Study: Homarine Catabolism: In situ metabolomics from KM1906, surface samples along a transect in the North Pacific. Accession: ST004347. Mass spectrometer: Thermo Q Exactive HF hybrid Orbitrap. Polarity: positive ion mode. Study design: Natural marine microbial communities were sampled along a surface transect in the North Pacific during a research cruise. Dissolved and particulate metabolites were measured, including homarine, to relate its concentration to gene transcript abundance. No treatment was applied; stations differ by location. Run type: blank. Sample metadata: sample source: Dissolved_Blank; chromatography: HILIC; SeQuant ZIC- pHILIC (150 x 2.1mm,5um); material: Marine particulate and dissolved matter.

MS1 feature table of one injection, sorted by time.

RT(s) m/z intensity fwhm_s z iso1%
894 383.877 1.9e4 83 - -
894 162.984 1.8e4 43 - -
894 274.894 1.5e4 23 - -
895 89.108 5.9e4 191 - -
895 139.988 3.3e4 68 - -
895 335.978 2.5e4 42 - -
895 178.986 2.1e4 91 - -
895 127.112 1.9e4 40 - -
895 166.050 1.6e4 106 - -
895 129.091 1.6e4 37 - -
896 66.035 1.6e4 36 - -
896 170.154 1.5e4 59 - -
896 460.854 1.5e4 35 - -
897 207.018 2.0e4 94 - -
897 553.871 1.4e4 8 - -
898 124.041 1.6e4 13 - -
900 280.900 2.2e4 77 - -
901 277.098 1.9e4 27 - -
902 67.042 2.0e4 36 - -
903 284.295 1.7e4 32 - -
903 89.060 1.6e4 157 - -
903 159.065 1.6e4 121 - -
904 124.041 2.1e4 26 - -
904 352.909 1.6e4 14 - -
904 379.902 1.5e4 13 - -
905 261.121 2.1e4 72 - -
905 216.159 1.6e4 64 - -
905 513.946 1.5e4 11 - -
905 230.916 1.4e4 36 - -
907 228.105 1.8e4 13 - -
908 295.973 1.7e4 48 - -
908 354.051 1.7e4 47 - -
909 440.906 2.8e4 159 - -
910 338.870 2.2e4 28 - -
910 178.123 1.5e4 18 - -
911 504.862 2.4e4 115 1 42
911 468.942 1.7e4 38 - -
911 678.827 1.5e4 8 - -
911 314.147 1.4e4 32 - -
912 186.953 2.6e4 46 - -
